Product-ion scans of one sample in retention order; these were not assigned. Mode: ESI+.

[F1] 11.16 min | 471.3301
116.0564; 12.09
121.1064; 13.95
150.9760; 10.70
172.1150; 25.12
184.8856; 11.63
198.9680; 13.49
215.9953; 11.63
269.8221; 16.28
270.2435; 12.79
275.1809; 12.09
287.1637; 13.49
320.2999; 11.16
337.0937; 15.58
371.1713; 13.95
373.1924; 10.93
402.9653; 11.16
418.9634; 12.56
425.2845; 11.63
467.3083; 12.56
469.3829; 51.86
469.4293; 11.40
471.3293; 100.00

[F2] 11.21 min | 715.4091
87.0432; 14.11
115.0756; 12.93
124.0823; 11.73
207.2023; 12.93
233.1713; 12.13
240.2317; 12.13
363.2749; 12.93
374.1690; 12.13
400.2687; 12.13
403.3450; 15.71
406.3289; 11.73
409.2473; 12.32
431.1278; 11.73
439.3477; 13.12
649.4563; 12.13
669.4047; 100.00
670.4020; 91.06
682.8658; 19.48
687.4240; 11.93
711.4496; 14.11
712.5582; 12.52
713.6689; 15.91

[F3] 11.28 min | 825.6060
115.0778; 22.41
117.0910; 19.48
118.0913; 21.11
132.1021; 19.48
194.1154; 19.48
278.1770; 20.79
278.9401; 23.06
295.8527; 23.38
334.1631; 100.00
335.1671; 44.48
352.1718; 61.70
353.1778; 35.09
436.3111; 23.06
464.3570; 22.08
487.3121; 22.08
531.4457; 20.46
661.4722; 21.76
768.5291; 23.70
770.5401; 22.74
821.5950; 22.74
822.5651; 27.60
823.5601; 48.72

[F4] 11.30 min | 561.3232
117.0910; 22.09
149.1304; 15.70
232.0995; 19.48
237.1052; 16.56
281.2928; 17.15
327.3330; 17.74
345.1825; 17.44
357.1395; 16.28
387.1459; 18.60
395.2177; 19.76
450.7374; 16.86
457.2816; 18.02
487.4481; 23.55
502.4313; 15.41
515.3152; 33.42
516.3344; 20.35
518.9765; 15.11
558.4614; 34.01
559.3834; 84.57
559.4467; 36.62
559.5108; 53.47
561.3203; 100.00

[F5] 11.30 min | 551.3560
109.0990; 19.94
112.0463; 19.61
130.1558; 15.50
150.1371; 20.25
176.0651; 19.61
188.0645; 17.09
189.1265; 23.74
227.1143; 17.09
242.9568; 17.09
243.1149; 15.82
251.1965; 16.46
260.9269; 17.09
296.1981; 18.67
299.3471; 20.89
307.2648; 18.67
387.2163; 16.77
464.2712; 21.20
483.1782; 20.25
530.3337; 18.67
549.3801; 17.72
549.4268; 39.87
551.3548; 100.00

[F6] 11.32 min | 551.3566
112.0443; 23.99
142.0693; 22.31
152.1094; 25.69
173.1499; 20.28
185.1725; 20.96
186.1097; 19.60
199.1695; 23.32
233.0851; 20.61
249.1027; 24.34
271.2450; 19.26
280.1635; 18.93
299.3474; 21.63
354.3209; 18.58
374.4268; 18.58
462.4488; 21.29
468.2025; 18.93
475.2845; 19.26
515.2159; 18.93
530.3554; 20.61
541.1366; 18.93
549.4785; 32.45
551.3514; 100.00

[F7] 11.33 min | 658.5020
89.0587; 57.57
124.1200; 45.46
151.0887; 50.00
179.0743; 50.78
204.9822; 46.22
213.0782; 46.97
221.1387; 43.95
243.0996; 59.08
279.1894; 46.97
298.2066; 57.57
313.2830; 48.49
385.1228; 44.70
386.2862; 48.49
432.2681; 44.70
477.3184; 86.38
478.3171; 56.05
485.2303; 46.22
489.3095; 55.32
535.4031; 46.22
549.3445; 100.00
655.0312; 51.51
655.5594; 49.24

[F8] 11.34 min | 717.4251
115.0756; 13.37
179.1120; 11.85
194.1902; 11.68
195.1434; 17.09
207.0650; 12.35
207.1422; 11.85
213.0925; 11.51
223.1563; 11.51
288.2025; 11.68
301.0038; 11.00
350.2201; 11.33
385.0873; 11.00
401.3910; 12.85
455.1910; 11.17
497.2788; 100.00
498.2840; 34.52
605.3060; 11.68
660.3519; 27.25
662.3625; 12.70
713.4790; 11.85
715.5143; 28.93
717.4222; 18.79

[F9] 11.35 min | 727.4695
87.0474; 45.09
117.0953; 46.12
119.0793; 44.58
153.1260; 41.46
186.1263; 37.31
195.1027; 37.83
200.1227; 36.28
219.8103; 35.25
250.1474; 55.47
294.1311; 63.23
309.1563; 36.79
313.2419; 34.73
347.2021; 34.73
512.3542; 43.00
513.3597; 57.54
613.3891; 39.91
666.5227; 43.54
685.4339; 100.00
686.4344; 35.76
725.1632; 39.91
725.5121; 38.88
725.5751; 36.28

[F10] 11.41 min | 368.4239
109.1012; 2.99
145.8472; 2.94
160.1315; 2.70
175.0199; 2.36
184.1621; 3.57
184.1891; 3.85
184.8904; 2.94
208.8194; 2.80
214.2549; 2.75
237.0900; 3.18
239.1053; 2.84
286.0333; 3.18
288.8205; 2.60
305.2263; 3.37
323.9897; 3.33
324.3239; 18.03
325.3268; 4.87
325.3867; 2.70
335.3190; 3.61
366.3565; 3.18
366.3846; 2.41
368.4237; 100.00

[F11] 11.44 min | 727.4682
87.0471; 17.14
176.1368; 15.72
179.1147; 15.26
185.1130; 16.20
203.1260; 28.64
215.1434; 16.66
233.1804; 15.49
233.2338; 16.43
247.8242; 19.71
251.0969; 24.65
288.1839; 16.66
343.2428; 17.14
505.3278; 21.83
623.4081; 17.14
633.0311; 16.20
647.4192; 54.00
648.4214; 27.71
685.4385; 34.28
686.4315; 40.38
723.5043; 25.59
725.4236; 21.36
727.4611; 100.00

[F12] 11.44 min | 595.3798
97.0651; 15.75
130.0720; 13.60
151.1498; 13.37
159.0793; 14.09
182.9905; 15.27
199.1807; 12.17
229.0058; 12.41
256.9605; 17.19
257.2633; 14.56
284.2677; 14.09
317.2233; 12.41
326.2157; 13.84
327.3405; 18.37
371.1643; 24.34
371.2179; 12.65
421.2296; 14.32
466.8237; 12.41
593.3737; 12.65
593.4738; 22.44
593.5012; 12.17
593.6624; 12.17
595.3805; 100.00

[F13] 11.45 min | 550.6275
107.9663; 10.89
109.1095; 16.26
123.1144; 18.55
134.0905; 9.20
156.1394; 9.05
177.1090; 12.73
235.1229; 11.96
254.1512; 9.05
268.3073; 11.81
270.9700; 9.05
313.3511; 8.59
333.1821; 8.59
333.2764; 9.36
377.1822; 8.59
414.2655; 10.89
449.1902; 10.28
478.2361; 13.20
505.1535; 10.58
516.4976; 9.81
547.4998; 9.20
548.4770; 8.89
550.6294; 100.00

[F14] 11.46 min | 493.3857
65.8992; 7.90
139.0760; 5.90
203.0825; 6.23
213.1013; 6.01
215.0209; 6.01
217.9781; 7.24
233.1913; 6.01
247.2392; 7.79
269.1373; 13.48
269.2939; 6.12
270.1394; 7.13
361.3415; 6.90
371.1590; 6.46
376.2793; 5.90
381.2597; 69.38
382.2635; 37.52
383.2643; 7.35
432.3465; 7.24
434.2583; 7.13
439.8647; 6.01
480.2902; 6.79
493.3828; 100.00

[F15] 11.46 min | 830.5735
101.0616; 15.27
117.0911; 12.90
159.0742; 18.49
291.2141; 18.07
295.1164; 14.84
305.1257; 12.90
335.1662; 19.57
352.1837; 19.57
394.1976; 13.77
432.3837; 15.27
444.2365; 12.26
463.2827; 12.26
490.3143; 13.55
505.3904; 14.20
513.3765; 12.90
721.4319; 20.43
753.6224; 15.27
807.6513; 15.05
827.6033; 17.20
827.7401; 13.12
828.5675; 27.95
830.5760; 100.00

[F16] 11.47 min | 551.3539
137.1626; 26.99
141.1726; 24.21
155.8290; 21.03
159.1143; 21.82
169.0622; 27.40
172.1364; 20.64
183.0605; 20.64
216.9198; 21.42
218.0779; 24.21
251.1652; 22.22
273.1888; 23.01
299.0585; 21.03
301.2213; 26.60
312.3069; 35.73
314.2456; 23.81
364.3329; 22.22
382.3967; 21.03
467.2027; 22.22
548.3623; 22.62
549.3446; 44.44
549.4042; 22.22
551.3554; 100.00

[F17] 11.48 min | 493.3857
133.0818; 4.29
156.0747; 4.57
158.0328; 4.71
172.1076; 4.78
194.0379; 4.98
239.1360; 4.57
241.1352; 4.08
256.0306; 4.36
260.1985; 4.29
267.2912; 4.22
269.1357; 20.28
270.1432; 6.92
271.9950; 4.84
299.0068; 4.98
355.0768; 4.36
381.2599; 67.29
381.3196; 10.03
381.4577; 4.22
382.2666; 27.42
383.2618; 9.76
491.2954; 6.02
493.3858; 100.00

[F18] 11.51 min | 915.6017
157.1369; 10.07
175.1311; 18.75
186.1186; 11.11
277.1996; 13.37
299.2512; 20.14
327.3185; 9.03
370.2338; 9.03
389.2647; 9.38
415.2253; 10.59
416.2274; 9.55
438.2813; 9.72
447.2873; 9.03
453.1504; 11.11
475.7868; 9.03
518.2928; 10.07
552.4938; 19.27
572.3914; 9.20
803.5091; 9.72
911.6224; 11.98
912.6308; 21.53
913.6362; 16.49
915.6074; 100.00

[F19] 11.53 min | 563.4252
93.0763; 16.59
155.1398; 12.95
165.1663; 12.95
169.0569; 13.87
183.0684; 16.59
311.0362; 13.18
311.7027; 13.87
328.9355; 15.45
337.2316; 14.09
372.1528; 15.22
444.0728; 13.40
451.3030; 20.46
452.2997; 14.09
475.2885; 14.09
481.2662; 14.32
525.3862; 13.64
560.5212; 16.59
561.3224; 35.45
561.4067; 27.05
561.4814; 17.72
561.5275; 14.32
563.4203; 100.00

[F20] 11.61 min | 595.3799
117.0911; 13.76
157.1221; 13.55
254.2399; 12.73
281.0525; 10.47
310.3130; 17.25
328.3626; 10.68
339.1997; 12.32
356.0860; 11.09
371.1586; 11.71
372.1644; 12.94
381.0916; 13.34
446.2708; 11.50
468.1985; 11.29
497.3115; 11.91
544.3643; 11.29
592.3696; 23.82
592.5173; 13.34
592.6045; 16.43
592.6757; 11.09
593.5258; 16.64
593.6713; 10.68
595.3792; 100.00

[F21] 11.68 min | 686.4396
106.9606; 20.83
121.0628; 22.73
129.1214; 19.56
168.0788; 21.78
176.1394; 20.20
186.1258; 24.31
199.1245; 19.25
200.1272; 21.78
308.2553; 21.46
351.7247; 20.51
353.0682; 21.14
418.2685; 21.46
428.3297; 20.20
560.5304; 20.51
577.3965; 23.66
629.3676; 31.56
629.7789; 19.56
654.4713; 19.88
683.2866; 24.93
683.4338; 91.19
684.4340; 66.58
686.4398; 100.00

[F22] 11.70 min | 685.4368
85.0984; 9.16
103.0375; 9.16
108.0840; 12.67
132.0975; 10.99
133.0853; 15.72
157.1045; 11.30
229.1410; 10.23
233.1668; 10.08
249.1590; 11.15
260.1559; 9.16
313.1954; 13.75
313.6923; 9.92
335.2233; 11.76
495.2608; 9.31
496.2700; 11.15
496.8237; 9.62
539.8605; 9.92
629.3727; 14.36
630.3867; 20.91
682.4552; 10.99
683.4326; 47.63
685.4341; 100.00

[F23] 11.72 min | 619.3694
117.0914; 14.83
186.1177; 15.50
208.9113; 13.26
295.1556; 12.36
355.0694; 12.59
371.2407; 12.13
374.1459; 11.91
395.3048; 11.91
418.2563; 11.91
431.2187; 13.71
439.3741; 12.59
467.1978; 14.16
485.4402; 11.69
535.3298; 12.81
553.3527; 14.61
570.5099; 15.28
573.3660; 15.05
580.3763; 13.04
616.4899; 13.49
617.4498; 15.50
617.5311; 17.30
619.3649; 100.00

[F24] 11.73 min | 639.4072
107.0881; 12.94
111.1203; 12.32
133.0887; 12.73
161.0157; 13.15
161.9756; 13.57
175.1353; 23.38
220.1346; 16.08
237.1481; 12.32
240.2039; 13.37
240.7249; 13.57
264.1185; 14.40
289.1720; 13.37
311.2923; 24.43
323.1136; 13.99
370.2073; 12.52
502.4315; 15.66
594.8956; 14.82
617.4108; 14.82
625.4960; 15.87
634.9079; 13.78
636.5602; 14.40
639.4070; 100.00

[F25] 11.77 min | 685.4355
117.0890; 11.89
157.1218; 12.28
173.1472; 13.65
177.1302; 12.87
186.1259; 14.82
210.9535; 12.28
242.2882; 17.15
244.1639; 12.87
301.1627; 13.45
315.1272; 12.87
335.2213; 27.10
359.3075; 12.28
361.7875; 13.45
362.0598; 13.84
391.2804; 15.41
561.5242; 12.28
603.3892; 12.28
621.3963; 12.08
629.3702; 17.15
683.4300; 49.71
683.5385; 17.93
685.4325; 100.00

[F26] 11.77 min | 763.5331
117.0908; 19.43
157.1246; 26.68
166.0925; 16.32
177.1160; 20.20
178.1237; 17.36
200.1225; 17.10
229.1412; 27.47
233.1740; 25.12
291.2141; 18.65
325.2003; 28.76
326.1331; 17.61
372.2029; 16.06
414.4112; 20.20
494.3149; 17.36
505.3323; 17.36
670.9498; 16.32
677.4432; 22.53
677.5052; 17.10
759.5718; 30.32
760.5828; 39.38
761.5250; 54.39
763.5341; 100.00

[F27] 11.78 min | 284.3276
64.0565; 10.24
82.0186; 11.18
92.9345; 8.66
93.0687; 9.29
110.0939; 9.61
121.0147; 10.86
130.0674; 9.77
132.0405; 18.12
146.0598; 19.53
147.0658; 18.26
159.0667; 9.13
162.0567; 9.45
170.0588; 9.13
172.0804; 10.08
174.0551; 15.91
175.0639; 34.81
176.0663; 15.91
186.0542; 100.00
187.0593; 17.32
188.0695; 25.37
200.0689; 14.01
284.3297; 16.85

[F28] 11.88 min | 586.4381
107.0821; 10.20
134.8975; 10.38
236.7935; 10.55
246.1624; 9.84
257.2635; 11.27
265.2804; 10.55
283.1664; 11.63
306.1234; 11.99
362.1855; 9.48
363.1958; 10.38
418.2480; 62.60
419.2526; 24.68
474.3164; 100.00
474.6913; 10.02
475.3159; 41.87
530.3781; 81.59
531.3751; 27.00
532.3804; 10.20
571.9266; 10.74
583.8903; 10.91
584.3925; 18.60
586.4387; 24.15

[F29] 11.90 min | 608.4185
117.0889; 5.67
146.0609; 3.94
211.0949; 4.73
255.1535; 4.73
273.1865; 5.67
311.2958; 4.49
323.2565; 4.89
327.8297; 4.81
332.8990; 4.41
334.7477; 4.25
354.3439; 7.09
359.1454; 4.33
361.2733; 4.49
437.2293; 4.97
438.2899; 4.65
440.1939; 4.10
443.3778; 4.18
496.9524; 3.78
529.1934; 5.36
605.4101; 16.63
606.4235; 4.10
608.4191; 100.00

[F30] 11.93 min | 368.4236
81.1065; 3.47
86.0621; 4.98
139.1134; 3.70
161.1292; 3.54
166.1796; 3.85
188.1873; 3.85
190.1257; 2.71
239.9329; 3.77
242.1983; 3.24
278.3064; 3.77
280.3031; 5.36
324.3262; 14.78
325.2038; 3.92
325.3220; 6.26
326.3288; 3.77
339.1814; 3.17
346.7689; 3.54
349.3167; 4.90
357.1740; 3.92
362.9566; 3.32
366.3694; 2.79
368.4246; 100.00

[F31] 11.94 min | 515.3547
81.0743; 19.46
117.0910; 12.13
130.1681; 10.04
131.1010; 11.93
149.0285; 10.46
152.1264; 10.67
167.0006; 11.09
219.0447; 10.46
275.1806; 11.71
283.2763; 14.65
284.2676; 11.30
294.1728; 11.51
298.9690; 11.71
408.4393; 10.04
462.5425; 14.01
469.3223; 11.09
471.2993; 12.76
471.4090; 13.39
509.3126; 12.98
512.3453; 10.04
513.4089; 53.96
515.3530; 100.00

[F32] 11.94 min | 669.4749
117.0928; 16.99
234.1788; 18.70
255.7254; 18.41
273.1852; 18.13
273.2259; 18.70
283.3031; 20.40
311.2909; 19.82
371.2400; 16.99
474.3118; 100.00
475.3173; 41.92
496.4384; 16.43
497.3867; 16.15
505.3231; 16.15
530.3727; 96.58
530.4838; 24.08
531.3818; 42.21
586.4387; 91.80
586.5225; 16.43
587.4363; 37.11
608.4315; 16.99
646.4708; 20.96
667.5433; 24.93

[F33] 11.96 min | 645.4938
87.0424; 12.72
89.0644; 9.21
117.0912; 9.36
177.0918; 16.96
193.1194; 9.36
205.1027; 14.48
218.0106; 8.77
221.1389; 10.53
331.2041; 9.65
417.1843; 8.33
459.3507; 9.36
497.3897; 11.69
505.3327; 8.33
537.4531; 8.33
573.8584; 9.80
597.2503; 9.06
608.4206; 100.00
611.4567; 12.13
641.4343; 8.48
642.5378; 9.65
643.4448; 12.72
645.4930; 37.87

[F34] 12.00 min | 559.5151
123.0790; 10.52
127.0404; 7.70
140.0458; 10.52
191.0094; 11.55
200.9661; 7.41
243.2079; 8.15
282.2952; 11.26
288.9658; 8.74
311.2993; 7.41
360.2500; 9.78
422.7567; 7.85
444.3746; 9.04
459.9766; 10.52
489.3461; 9.63
497.4222; 8.74
499.3616; 8.00
499.4105; 9.48
514.3857; 7.70
516.3119; 12.30
557.4250; 17.92
557.4890; 11.85
559.5139; 100.00

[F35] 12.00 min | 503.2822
123.1187; 10.75
127.0382; 9.59
183.0604; 8.25
186.0038; 8.45
273.1668; 11.13
341.1943; 11.13
353.1877; 9.41
371.1516; 9.41
371.3518; 9.59
391.2880; 9.02
411.2605; 11.32
443.2522; 10.17
457.2802; 20.53
459.2393; 8.45
477.0932; 10.17
488.4904; 14.39
500.2771; 8.45
500.5351; 10.75
501.3335; 18.42
501.3816; 20.73
501.4527; 14.97
503.2811; 100.00

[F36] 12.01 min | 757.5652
87.0451; 13.04
157.1220; 10.29
174.1242; 10.12
175.1356; 18.53
178.1210; 12.52
186.1197; 13.21
203.1334; 10.29
204.1916; 12.01
213.2202; 11.32
240.7711; 13.21
293.2019; 11.32
326.1992; 12.70
432.2446; 11.49
447.2870; 10.29
467.2144; 14.75
540.3966; 10.46
545.3387; 10.46
645.4446; 20.92
646.4388; 11.32
719.5160; 10.29
724.4568; 10.12
757.5689; 100.00

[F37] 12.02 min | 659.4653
115.0736; 9.91
179.1813; 9.30
222.9754; 9.30
235.9101; 8.84
239.0716; 8.84
247.1238; 8.69
247.2019; 11.58
262.1617; 10.52
313.2351; 10.06
314.3902; 9.00
327.1391; 10.97
364.1812; 9.15
371.2027; 9.91
376.1290; 8.54
497.6709; 8.84
523.1518; 9.91
530.3727; 13.26
573.3818; 10.06
624.4031; 8.84
630.0837; 9.00
657.5252; 13.26
659.4615; 100.00

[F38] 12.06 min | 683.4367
107.9664; 14.87
125.0921; 13.96
150.0644; 13.73
157.1143; 16.48
200.1276; 14.42
216.9172; 13.96
221.0915; 14.65
222.0830; 15.10
239.0934; 15.10
302.1990; 13.73
400.9937; 13.73
419.0421; 14.87
429.2897; 19.91
495.2604; 16.48
503.3017; 17.40
598.7041; 13.73
599.7552; 14.42
624.3889; 26.10
643.3829; 19.23
680.9204; 14.18
681.4133; 14.65
683.4406; 100.00

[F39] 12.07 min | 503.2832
107.9642; 18.25
149.0989; 15.87
163.0755; 15.34
201.0112; 16.14
242.8485; 15.34
243.0871; 13.23
284.3179; 14.82
284.9719; 13.49
299.1341; 12.96
331.1096; 16.93
358.1364; 16.41
364.9515; 13.23
399.2310; 23.28
443.3150; 15.61
457.2772; 39.67
458.0132; 17.99
463.1884; 14.03
470.2487; 13.49
481.0135; 14.82
501.3644; 20.90
501.4092; 15.34
503.2819; 100.00

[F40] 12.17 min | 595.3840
95.1031; 15.72
165.9314; 14.47
175.1386; 11.32
177.0167; 14.47
184.8862; 14.47
187.0304; 11.95
200.9524; 11.53
243.1185; 14.47
255.2271; 12.79
261.0334; 11.74
297.2846; 11.74
310.3138; 13.42
311.1105; 11.53
312.1809; 13.00
313.3340; 13.21
327.3373; 12.37
338.3551; 14.47
339.0246; 12.37
467.2040; 13.00
535.0320; 11.74
593.6935; 16.98
595.3792; 100.00

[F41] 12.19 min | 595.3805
115.0970; 12.62
133.0819; 13.42
138.0347; 12.23
189.1567; 12.23
247.1644; 12.62
251.0014; 12.62
311.2941; 13.42
312.2893; 12.43
312.3235; 11.44
327.3393; 12.43
328.3375; 11.64
333.2438; 13.61
371.1526; 11.44
371.2332; 11.83
398.0725; 12.03
417.2367; 11.05
439.2187; 11.05
467.3135; 11.64
593.4567; 15.19
593.5021; 25.44
593.6940; 14.00
595.3830; 100.00

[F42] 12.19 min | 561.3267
118.0697; 14.16
193.9356; 10.15
209.0723; 11.21
255.1537; 10.57
257.0912; 11.63
275.1715; 14.16
286.7769; 10.99
309.2859; 12.26
310.2993; 10.15
364.0067; 13.95
385.2047; 14.59
429.9937; 11.84
457.2777; 12.26
505.3188; 10.36
515.3067; 15.65
536.9825; 12.48
545.4086; 11.21
558.2927; 11.21
558.4258; 11.41
559.3801; 54.35
559.5191; 45.87
561.3221; 100.00

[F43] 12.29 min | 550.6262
95.0447; 10.57
97.1062; 10.21
107.9869; 17.60
133.0910; 10.03
140.0694; 10.39
142.9377; 10.74
189.0883; 11.27
233.1730; 9.51
242.1550; 11.97
249.2155; 11.09
303.1564; 14.78
303.2291; 9.86
347.2207; 9.86
387.1890; 10.57
392.1649; 15.14
435.3400; 11.44
482.2481; 18.31
485.4007; 11.44
523.2424; 10.74
547.4437; 12.32
548.6024; 17.60
550.6285; 100.00

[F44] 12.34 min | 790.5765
87.0424; 12.22
130.1600; 20.42
200.1219; 14.66
226.9531; 10.64
302.9874; 10.82
391.2017; 10.30
395.3925; 10.47
409.2179; 13.27
467.1929; 9.95
527.3576; 12.04
573.4825; 10.30
618.4472; 13.61
642.4045; 11.35
672.4036; 9.95
685.3785; 10.30
743.2578; 12.74
787.5288; 10.12
788.1899; 10.82
788.5021; 16.24
788.5770; 16.75
788.6533; 10.12
790.5822; 100.00

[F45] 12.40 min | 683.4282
87.0496; 40.72
108.0839; 29.86
117.0908; 30.32
130.1580; 30.76
162.9561; 28.05
175.1322; 28.52
177.0574; 30.76
186.1218; 36.65
224.0687; 29.42
239.0545; 85.50
272.1785; 32.13
313.1245; 55.22
345.1860; 27.61
403.0652; 28.96
495.2605; 42.53
552.3400; 34.40
641.3250; 36.21
663.4492; 30.32
677.8459; 28.05
679.5427; 28.96
681.4329; 41.19
683.4283; 100.00

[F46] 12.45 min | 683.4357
81.0726; 16.66
93.0361; 19.32
102.0633; 19.08
117.0955; 16.43
129.9973; 15.94
133.0843; 18.60
157.9581; 17.63
177.0536; 18.12
186.1261; 20.04
215.1494; 15.94
220.0582; 17.63
239.0572; 61.82
240.0583; 18.60
295.1081; 23.91
311.2961; 15.70
481.3105; 16.66
495.2640; 21.98
529.3129; 17.40
551.3269; 30.20
607.3844; 18.60
664.4574; 17.87
683.4338; 100.00

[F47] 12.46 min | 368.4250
83.9108; 1.58
85.1132; 1.91
88.9969; 1.69
95.1107; 1.94
123.1167; 1.66
174.1769; 1.44
175.0780; 1.47
184.1731; 1.44
211.1992; 1.50
250.2557; 1.50
255.1602; 1.69
260.9402; 1.58
269.7445; 1.53
272.3004; 1.36
276.3337; 1.47
305.1364; 1.66
308.7376; 1.41
324.2728; 1.83
324.3264; 11.15
325.3310; 2.55
335.3012; 1.91
368.4245; 100.00

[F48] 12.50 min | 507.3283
89.0618; 16.20
90.9808; 18.54
99.0515; 13.38
122.0670; 13.38
135.0039; 13.38
135.0201; 18.08
136.0082; 13.61
161.0200; 12.92
190.8506; 15.97
228.9552; 15.72
254.2453; 23.47
282.2876; 14.32
282.7855; 14.55
371.1646; 30.27
400.2459; 13.85
437.2305; 13.15
447.3183; 13.15
504.2872; 28.64
505.1993; 15.26
505.2771; 13.15
505.3299; 54.44
507.3284; 100.00

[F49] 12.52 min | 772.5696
128.9502; 13.50
133.0820; 11.90
135.1149; 14.75
151.0695; 13.85
157.1200; 10.83
161.0792; 12.26
203.1255; 10.83
214.1624; 13.32
226.9609; 11.01
234.1761; 12.26
244.1614; 11.01
328.9762; 10.83
357.4005; 11.19
391.2791; 20.78
519.3649; 24.33
520.4829; 12.61
521.3767; 15.10
639.4612; 11.36
660.4344; 17.76
732.1630; 12.79
770.6346; 12.43
772.5677; 100.00

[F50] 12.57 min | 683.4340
132.9886; 14.61
157.0829; 15.06
169.0512; 23.06
181.1967; 15.53
186.1228; 15.53
197.0790; 25.34
223.0581; 29.22
235.9140; 16.44
237.1584; 17.58
239.0571; 19.63
241.0723; 75.78
257.0776; 18.04
285.0839; 15.53
351.2293; 18.73
351.7226; 16.66
364.2243; 14.61
371.2079; 14.61
415.2794; 15.76
579.3640; 23.29
666.6032; 17.35
679.4549; 16.44
683.4341; 100.00

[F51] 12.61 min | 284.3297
105.0327; 12.63
118.0719; 11.90
133.0612; 11.34
146.0598; 38.11
147.0681; 16.36
147.0851; 9.11
148.0735; 11.71
160.0711; 9.30
172.0894; 11.15
174.0569; 28.81
175.0629; 47.95
186.0562; 100.00
187.0584; 15.43
188.0704; 20.26
199.0628; 9.48
199.0965; 10.03
200.0671; 12.83
201.0761; 10.41
202.0883; 13.20
211.0690; 9.85
230.1926; 11.71
241.1755; 11.52

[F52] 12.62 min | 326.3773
83.0842; 14.51
123.0548; 11.29
127.0225; 11.52
132.9924; 11.29
134.0882; 13.37
144.0689; 14.75
157.0772; 13.37
186.2147; 12.90
187.2259; 11.52
193.1556; 13.13
193.1916; 11.29
207.1595; 13.60
209.1096; 14.75
241.0859; 12.21
256.2726; 10.14
268.2607; 12.45
270.0708; 13.60
283.1498; 18.66
285.1331; 16.13
298.0795; 13.60
298.9313; 12.45
326.3777; 100.00

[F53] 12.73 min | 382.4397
79.9186; 8.25
88.0467; 12.38
97.0299; 12.96
107.9704; 10.41
116.0566; 12.57
117.0933; 9.23
118.0633; 10.80
125.0942; 16.70
135.1168; 9.82
139.1815; 9.63
160.1165; 12.18
161.0258; 11.20
195.1001; 10.41
214.2500; 35.57
227.1715; 12.77
242.2077; 9.23
283.1293; 11.40
323.1566; 9.43
324.3256; 11.00
324.3835; 12.38
363.3167; 8.45
382.4382; 100.00

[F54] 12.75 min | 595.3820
105.1245; 21.31
107.9730; 18.69
133.0861; 17.63
133.0905; 13.95
135.0061; 16.58
177.1277; 20.00
205.1531; 16.32
216.9171; 14.73
257.1392; 14.21
311.0858; 15.78
313.3232; 18.15
319.2947; 19.74
323.1497; 14.73
331.1932; 16.32
458.3032; 16.05
467.2158; 16.32
475.2849; 14.48
513.3589; 13.95
515.0178; 14.73
592.6602; 15.26
593.8253; 16.32
595.3815; 100.00

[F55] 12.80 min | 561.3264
107.9695; 16.71
144.0787; 21.73
151.1158; 15.60
158.9667; 16.71
161.0185; 18.10
182.0804; 18.38
199.1389; 16.15
209.1244; 18.10
380.2080; 16.43
383.8293; 17.82
387.1782; 17.82
457.2789; 17.27
459.2787; 18.38
459.3809; 18.38
515.3928; 16.71
530.1691; 16.15
559.2993; 16.71
559.3903; 56.25
559.4593; 23.12
559.5184; 100.00
559.5861; 19.23
561.3296; 89.99

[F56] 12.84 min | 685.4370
99.0853; 15.64
117.0893; 11.39
132.1643; 13.90
239.0461; 22.01
241.0639; 13.32
242.2797; 11.58
291.2354; 13.90
327.1941; 11.39
330.1457; 12.74
351.7224; 10.81
355.0647; 12.94
415.0603; 13.71
446.2643; 11.58
449.3180; 10.62
467.2055; 10.81
551.8359; 11.77
577.3721; 14.67
627.9169; 11.00
683.4343; 69.29
683.5323; 24.51
683.9292; 19.89
685.4302; 100.00

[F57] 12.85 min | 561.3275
81.0692; 18.33
134.1025; 15.23
219.1279; 12.38
226.0470; 14.53
263.1258; 12.14
270.2318; 18.81
283.2607; 20.95
288.9804; 12.38
308.2879; 12.38
325.1584; 13.10
341.1956; 12.62
444.3553; 15.00
469.3111; 13.33
471.2918; 13.10
501.6138; 13.81
516.3215; 20.95
544.4730; 14.05
558.4196; 21.90
559.3782; 73.83
559.5143; 60.69
559.5698; 16.66
561.3295; 100.00

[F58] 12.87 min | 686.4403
120.9689; 24.90
175.1315; 30.12
179.0297; 27.95
195.0779; 26.63
206.1280; 24.46
225.0462; 26.63
233.1694; 26.20
241.0768; 32.76
247.2020; 24.46
352.7063; 29.27
463.3043; 26.20
495.4295; 24.46
496.3901; 24.90
577.3779; 35.37
667.5353; 26.63
683.3340; 25.32
683.4359; 100.00
683.5614; 34.05
684.3633; 27.95
684.4386; 98.71
684.5287; 33.20
686.4375; 98.71

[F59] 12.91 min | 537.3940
107.9642; 8.44
109.1033; 8.73
113.0947; 10.48
127.0338; 10.63
132.9902; 10.05
139.9142; 11.65
205.1929; 8.73
217.0753; 9.75
242.2758; 8.44
256.2727; 8.44
274.9012; 10.05
282.2800; 12.08
283.2580; 14.55
284.2041; 10.77
284.2937; 15.87
296.1949; 9.75
299.3165; 12.08
301.2180; 9.90
311.2983; 13.54
417.2530; 9.46
534.3188; 10.33
537.3943; 100.00

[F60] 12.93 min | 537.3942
131.1558; 6.87
139.1019; 5.42
151.1499; 7.19
177.1065; 5.62
200.8621; 8.33
227.2286; 5.52
243.9622; 6.15
256.2584; 13.54
282.2775; 12.19
288.1996; 6.56
299.2958; 6.15
309.2757; 6.25
311.0963; 7.29
311.2988; 5.73
312.2966; 5.42
349.2020; 6.77
423.0229; 6.04
437.2339; 5.52
530.5256; 7.60
535.2661; 5.62
535.4409; 5.52
537.3912; 100.00

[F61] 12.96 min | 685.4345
52.0096; 13.68
99.1206; 16.98
133.0934; 16.50
177.1102; 16.04
178.1477; 15.33
186.1287; 14.86
193.1143; 17.21
233.1719; 14.15
241.0707; 19.81
285.2306; 13.68
349.2576; 15.10
357.1893; 14.62
415.2320; 13.68
467.3094; 15.56
525.3549; 15.33
538.3912; 18.63
539.4055; 16.04
559.2844; 13.68
681.3763; 14.62
683.4333; 65.33
683.5434; 15.80
685.4360; 100.00

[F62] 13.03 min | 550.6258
85.1115; 15.19
130.1539; 12.43
166.0879; 9.47
191.1749; 13.01
214.1624; 11.64
227.1361; 10.06
288.1938; 17.36
314.2133; 12.43
315.2057; 10.25
327.2442; 12.03
334.2070; 13.61
380.0688; 10.85
383.1809; 12.62
384.1919; 9.66
390.2474; 11.05
417.2528; 10.65
471.3976; 12.82
473.2726; 12.43
513.3419; 11.83
547.3018; 10.65
548.2755; 13.42
550.6279; 100.00

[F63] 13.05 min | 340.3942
163.0812; 16.78
170.0827; 15.15
172.0848; 11.89
175.0626; 17.02
189.0806; 13.28
196.2408; 10.96
200.1195; 9.56
212.1426; 13.76
213.1136; 12.12
285.2952; 5.36
295.1874; 10.72
296.3054; 21.45
333.6659; 5.36
338.3448; 8.86
338.7581; 8.16
340.3957; 100.00

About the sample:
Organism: Pseudomonas aeruginosa
Mass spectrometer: maXis
Study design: Reference dataset of a non-mucoid Pseudomonas aeruginosa strain grown on Todd Hewitt agar. An agar blank is included for comparison with the culture.
Sample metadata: medium: Todd Hewitt agar
Project: ref Bacteria Proteobacteria Gammaproteobacteria Pseudomonadales Pseudomonadaceae Pseudomonas aeruginosa VVP03
MassIVE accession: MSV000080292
